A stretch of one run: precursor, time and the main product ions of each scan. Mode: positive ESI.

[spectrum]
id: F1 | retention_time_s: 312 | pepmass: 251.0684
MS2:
(96.0537, 8%)
(108.0232, 8%)
(108.0737, 9%)
(120.0418, 9%)
(121.1112, 9%)
(123.0793, 8%)
(137.0919, 8%)
(156.1075, 9%)
(159.0574, 11%)
(170.0669, 8%)
(180.0707, 15%)
(181.0994, 11%)
(189.1706, 11%)
(209.1211, 10%)
(217.0479, 9%)
(217.0665, 12%)
(218.1104, 8%)
(221.1133, 13%)
(221.9997, 10%)
(235.0831, 9%)
(242.0777, 11%)
(251.0691, 100%)

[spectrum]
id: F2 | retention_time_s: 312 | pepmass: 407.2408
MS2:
(79.1098, 1%)
(121.0279, 1%)
(154.0643, 1%)
(161.1334, 1%)
(167.0717, 3%)
(179.1425, 1%)
(195.1177, 1%)
(196.1116, 1%)
(211.1068, 1%)
(213.0582, 1%)
(245.0845, 1%)
(246.0936, 1%)
(254.0958, 1%)
(321.1030, 1%)
(335.1174, 1%)
(347.1913, 1%)
(349.1468, 1%)
(389.1726, 2%)
(405.1692, 1%)
(405.2233, 15%)
(405.2804, 1%)
(407.2411, 100%)

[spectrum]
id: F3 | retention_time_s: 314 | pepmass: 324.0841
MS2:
(155.0868, 4%)
(159.1192, 3%)
(185.0619, 5%)
(202.1314, 3%)
(211.0754, 12%)
(227.0707, 4%)
(229.0519, 3%)
(229.0883, 8%)
(239.0708, 15%)
(241.0519, 4%)
(255.0668, 3%)
(259.0939, 5%)
(271.0940, 9%)
(273.1118, 3%)
(281.0807, 14%)
(282.0890, 6%)
(285.1104, 10%)
(297.1107, 14%)
(298.1200, 4%)
(303.0848, 3%)
(322.1414, 7%)
(324.0857, 100%)

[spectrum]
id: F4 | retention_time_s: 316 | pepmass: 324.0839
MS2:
(105.0329, 45%)
(133.0663, 17%)
(137.0599, 34%)
(183.0778, 22%)
(185.0602, 16%)
(205.1225, 25%)
(211.0741, 13%)
(213.0543, 26%)
(217.0476, 29%)
(223.0738, 12%)
(239.0682, 46%)
(241.0473, 28%)
(253.0844, 26%)
(255.0647, 26%)
(256.0710, 15%)
(259.0968, 37%)
(271.0978, 39%)
(281.0809, 38%)
(283.0957, 14%)
(285.1125, 26%)
(297.1134, 43%)
(324.0882, 100%)

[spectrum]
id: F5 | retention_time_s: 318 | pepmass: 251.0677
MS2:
(231.1441, 1%)
(251.0678, 100%)

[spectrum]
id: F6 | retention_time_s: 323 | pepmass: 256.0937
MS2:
(161.0582, 8%)
(171.0788, 8%)
(173.0588, 11%)
(187.0399, 6%)
(188.0292, 7%)
(189.0535, 22%)
(193.0517, 6%)
(199.0734, 12%)
(201.0520, 27%)
(202.0864, 9%)
(205.0523, 23%)
(213.0542, 11%)
(217.0499, 14%)
(217.0864, 8%)
(226.0597, 7%)
(227.0677, 24%)
(229.0484, 100%)
(231.0696, 9%)
(231.1046, 8%)
(243.0630, 12%)
(244.0736, 17%)
(256.0926, 49%)

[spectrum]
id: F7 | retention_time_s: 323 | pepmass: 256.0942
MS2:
(115.0534, 5%)
(145.0649, 5%)
(161.0572, 10%)
(177.0548, 9%)
(188.0331, 16%)
(189.0515, 28%)
(201.0546, 15%)
(202.0885, 7%)
(203.0697, 8%)
(205.0509, 24%)
(213.0520, 13%)
(214.0552, 7%)
(215.0290, 9%)
(215.0667, 6%)
(217.0468, 16%)
(217.0886, 6%)
(227.0685, 35%)
(229.0484, 100%)
(241.0801, 6%)
(243.0654, 6%)
(244.0737, 19%)
(256.0965, 73%)

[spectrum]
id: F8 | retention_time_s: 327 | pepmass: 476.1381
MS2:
(229.0860, 23%)
(230.0888, 3%)
(251.0682, 100%)
(252.0718, 9%)
(257.0642, 4%)
(266.0692, 4%)
(269.0791, 15%)
(371.1052, 12%)

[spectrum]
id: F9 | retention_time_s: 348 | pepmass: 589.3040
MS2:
(196.1122, 3%)
(306.1466, 100%)
(307.1492, 20%)
(308.1580, 5%)
(333.2044, 22%)
(334.2079, 4%)

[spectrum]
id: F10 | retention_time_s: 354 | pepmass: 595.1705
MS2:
(227.0557, 14%)
(244.0598, 11%)
(255.0521, 25%)
(259.0948, 13%)
(268.0633, 29%)
(269.0743, 11%)
(280.0974, 20%)
(293.0672, 34%)
(294.0744, 31%)
(294.1147, 13%)
(295.1211, 24%)
(308.0905, 79%)
(309.0975, 12%)
(323.1154, 100%)
(324.1219, 87%)
(325.1252, 24%)
(335.2191, 12%)
(337.1405, 25%)
(338.1001, 86%)
(369.1315, 63%)
(370.1376, 13%)
(595.1713, 47%)

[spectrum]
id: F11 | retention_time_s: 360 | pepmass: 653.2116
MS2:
(189.0547, 4%)
(229.0877, 5%)
(243.1024, 12%)
(259.0984, 4%)
(335.2183, 10%)
(336.2249, 3%)
(338.0993, 100%)
(339.1031, 23%)
(390.0877, 5%)
(391.2516, 7%)
(392.2494, 5%)
(397.1648, 6%)
(420.1357, 4%)

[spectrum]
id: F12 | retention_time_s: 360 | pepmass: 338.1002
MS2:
(93.0705, 8%)
(133.0984, 11%)
(145.1026, 7%)
(153.0178, 16%)
(196.0717, 7%)
(235.1729, 7%)
(264.0730, 12%)
(267.0685, 11%)
(282.0767, 13%)
(284.0533, 25%)
(285.0663, 6%)
(296.0527, 6%)
(308.0913, 10%)
(310.0718, 73%)
(311.0741, 12%)
(313.1111, 10%)
(324.0848, 14%)
(325.0944, 13%)
(336.1173, 16%)
(336.2233, 18%)
(336.2545, 10%)
(338.1022, 100%)

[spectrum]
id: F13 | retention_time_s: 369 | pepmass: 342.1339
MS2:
(116.0708, 3%)
(120.0436, 100%)
(121.0282, 5%)
(121.0458, 8%)
(143.0682, 3%)
(146.0707, 4%)
(150.0563, 4%)
(161.0934, 3%)
(204.1030, 33%)
(205.0837, 6%)
(206.0928, 3%)
(257.1774, 3%)
(282.0825, 6%)
(285.0783, 3%)
(299.0981, 4%)
(310.0716, 10%)
(340.1173, 14%)

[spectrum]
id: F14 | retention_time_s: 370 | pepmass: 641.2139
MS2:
(254.0820, 4%)
(267.0521, 14%)
(282.0762, 100%)
(283.0799, 18%)
(340.1180, 12%)
(341.1247, 3%)
(387.2144, 15%)

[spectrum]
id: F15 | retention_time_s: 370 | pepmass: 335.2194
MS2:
(130.0795, 4%)
(205.0493, 4%)
(211.0743, 6%)
(213.1136, 4%)
(217.1579, 7%)
(219.0610, 5%)
(229.0828, 4%)
(232.0663, 4%)
(285.0371, 4%)
(295.0942, 15%)
(297.1036, 5%)
(303.1199, 4%)
(305.0865, 5%)
(311.0672, 5%)
(315.1506, 9%)
(316.1561, 6%)
(323.1055, 4%)
(325.1313, 4%)
(333.0875, 4%)
(333.1389, 5%)
(333.2072, 5%)
(335.2193, 100%)

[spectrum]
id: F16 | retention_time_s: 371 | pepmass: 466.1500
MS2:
(201.0413, 4%)
(202.0428, 2%)
(229.0873, 3%)
(244.0606, 39%)
(245.0632, 8%)
(272.0558, 70%)
(273.0600, 16%)
(274.0655, 8%)
(275.0735, 3%)
(298.0706, 4%)
(451.3210, 3%)
(466.1496, 100%)

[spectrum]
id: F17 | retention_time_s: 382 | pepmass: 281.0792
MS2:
(83.0847, 5%)
(84.0436, 5%)
(124.9920, 4%)
(156.0567, 5%)
(159.0362, 6%)
(165.0679, 6%)
(167.0738, 5%)
(182.0973, 5%)
(183.0826, 4%)
(192.0849, 6%)
(195.1008, 8%)
(196.0179, 7%)
(207.1083, 7%)
(210.0902, 5%)
(222.1198, 5%)
(224.0980, 6%)
(229.0563, 5%)
(253.1413, 5%)
(264.1371, 10%)
(267.0548, 8%)
(275.0335, 5%)
(281.0787, 100%)

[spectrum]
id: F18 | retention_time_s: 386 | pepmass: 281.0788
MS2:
(108.0808, 9%)
(120.0460, 5%)
(134.0588, 26%)
(135.0449, 4%)
(143.0741, 3%)
(176.0723, 5%)
(178.1337, 3%)
(181.0925, 3%)
(189.0546, 4%)
(193.0889, 3%)
(194.8770, 3%)
(207.0798, 3%)
(222.0873, 3%)
(233.0849, 5%)
(235.0917, 3%)
(236.1488, 9%)
(240.0668, 3%)
(241.0834, 3%)
(247.2103, 3%)
(258.0367, 3%)
(266.1176, 5%)
(281.0800, 100%)

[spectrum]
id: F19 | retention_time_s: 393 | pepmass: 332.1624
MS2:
(121.0680, 1%)
(121.1030, 1%)
(129.0295, 3%)
(149.0561, 1%)
(156.0406, 1%)
(157.0503, 1%)
(157.0983, 1%)
(173.8665, 1%)
(175.0411, 1%)
(189.0412, 1%)
(231.0465, 1%)
(245.1186, 1%)
(247.0944, 1%)
(258.0760, 1%)
(259.0949, 2%)
(261.1862, 1%)
(263.0917, 2%)
(264.1023, 4%)
(278.2815, 1%)
(313.3134, 1%)
(315.3118, 1%)
(332.1636, 100%)

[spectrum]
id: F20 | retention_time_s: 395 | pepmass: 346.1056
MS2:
(188.0728, 10%)
(242.0623, 8%)
(242.1185, 14%)
(243.1022, 14%)
(245.1164, 28%)
(260.1015, 8%)
(265.0842, 7%)
(268.1015, 9%)
(282.1275, 7%)
(284.1044, 13%)
(285.1118, 8%)
(286.1163, 26%)
(296.0966, 8%)
(313.1382, 11%)
(314.1492, 58%)
(315.1547, 9%)
(322.1118, 14%)
(327.1539, 7%)
(327.2524, 13%)
(344.1157, 10%)
(344.1614, 10%)
(346.1075, 100%)

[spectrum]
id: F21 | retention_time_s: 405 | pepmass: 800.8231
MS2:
(257.0805, 16%)
(265.0846, 36%)
(266.0901, 9%)
(271.0944, 12%)
(307.1577, 15%)
(313.1432, 65%)
(314.1488, 18%)
(324.1214, 12%)
(332.1181, 48%)
(341.1217, 62%)
(350.1255, 22%)
(354.1342, 17%)
(435.2738, 8%)
(488.1852, 100%)
(488.6868, 73%)
(489.1914, 21%)
(489.6890, 11%)
(493.1636, 88%)
(494.1658, 14%)
(619.2998, 9%)
(644.2532, 22%)
(644.7560, 14%)

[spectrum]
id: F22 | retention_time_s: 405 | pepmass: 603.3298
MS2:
(291.1930, 100%)
(292.1971, 16%)
(335.1254, 11%)

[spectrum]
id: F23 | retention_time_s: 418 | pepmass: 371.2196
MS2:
(99.0800, 10%)
(151.1137, 8%)
(215.0360, 7%)
(215.0671, 13%)
(257.0803, 45%)
(258.0816, 8%)
(276.0513, 7%)
(277.2176, 10%)
(285.0583, 9%)
(294.0686, 8%)
(313.0912, 8%)
(313.1479, 31%)
(324.1278, 11%)
(331.0991, 8%)
(332.1163, 9%)
(341.1217, 20%)
(350.1272, 30%)
(351.2538, 38%)
(352.2514, 17%)
(359.1299, 33%)
(369.1091, 7%)
(371.2190, 100%)

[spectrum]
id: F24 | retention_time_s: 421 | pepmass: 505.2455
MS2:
(168.0805, 1%)
(181.0911, 3%)
(196.1106, 3%)
(200.1073, 2%)
(202.1115, 2%)
(215.0308, 2%)
(222.0907, 12%)
(223.0949, 2%)
(250.1536, 2%)
(251.0671, 2%)
(257.0828, 2%)
(259.0960, 3%)
(264.1356, 2%)
(266.1541, 5%)
(281.0793, 4%)
(306.1463, 17%)
(307.1477, 2%)
(337.2762, 3%)
(424.1550, 2%)
(488.1815, 1%)
(497.1858, 4%)
(505.2458, 100%)

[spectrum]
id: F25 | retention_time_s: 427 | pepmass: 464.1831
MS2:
(120.0438, 9%)
(161.1310, 4%)
(200.1105, 9%)
(201.1070, 4%)
(222.0883, 14%)
(223.0909, 5%)
(229.0807, 4%)
(233.1146, 4%)
(240.0987, 4%)
(259.0914, 3%)
(265.0843, 100%)
(266.0856, 18%)
(395.0967, 3%)
(447.2410, 5%)
(462.1931, 3%)
(464.1839, 88%)

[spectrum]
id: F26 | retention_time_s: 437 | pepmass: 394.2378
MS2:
(105.0693, 4%)
(119.0840, 8%)
(121.0280, 21%)
(133.1010, 4%)
(161.1326, 100%)
(162.1358, 11%)
(394.2393, 54%)

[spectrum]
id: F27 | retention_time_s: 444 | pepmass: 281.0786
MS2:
(93.0710, 5%)
(95.0781, 10%)
(109.1021, 5%)
(120.0908, 6%)
(121.1032, 9%)
(131.0509, 5%)
(134.0669, 5%)
(154.0938, 5%)
(155.0910, 5%)
(163.0400, 6%)
(183.0831, 6%)
(195.0618, 5%)
(195.0810, 12%)
(202.0799, 5%)
(225.1108, 6%)
(229.1919, 5%)
(234.1286, 5%)
(235.1643, 5%)
(238.1179, 7%)
(243.1707, 10%)
(270.1025, 7%)
(281.0800, 100%)

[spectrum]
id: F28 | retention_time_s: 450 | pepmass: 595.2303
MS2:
(225.0513, 2%)
(257.0821, 3%)
(267.0627, 11%)
(268.0649, 2%)
(295.0927, 4%)
(313.1423, 2%)
(324.1249, 2%)
(335.1241, 5%)
(336.1334, 2%)
(465.0994, 2%)
(491.3152, 3%)
(521.1562, 4%)
(522.1603, 2%)
(524.1404, 2%)
(539.1608, 2%)
(551.3374, 20%)
(552.3372, 6%)
(553.3436, 2%)
(577.2206, 7%)
(578.2160, 2%)
(593.2216, 2%)
(595.2300, 100%)

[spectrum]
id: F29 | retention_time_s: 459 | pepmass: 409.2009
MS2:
(153.0183, 76%)
(157.0652, 7%)
(159.0431, 10%)
(171.0784, 7%)
(185.0604, 7%)
(199.0746, 6%)
(201.0540, 24%)
(201.1264, 19%)
(215.1090, 11%)
(227.0695, 9%)
(255.0649, 24%)
(267.0646, 26%)
(279.0656, 18%)
(280.0714, 6%)
(285.0754, 11%)
(297.0763, 10%)
(335.1293, 53%)
(336.1321, 14%)
(341.1396, 13%)
(353.1379, 100%)
(354.1426, 23%)
(409.2029, 86%)

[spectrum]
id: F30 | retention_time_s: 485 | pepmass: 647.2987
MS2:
(321.1464, 40%)
(322.1487, 9%)
(349.1412, 100%)
(350.1443, 23%)

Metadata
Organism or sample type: Citrus sinensis
Mass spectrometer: maXis 4G
Preparation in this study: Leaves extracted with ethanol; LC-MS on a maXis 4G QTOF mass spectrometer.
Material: leaf
Extract: ethanol
Method: maXis 4G LC-MS
Project: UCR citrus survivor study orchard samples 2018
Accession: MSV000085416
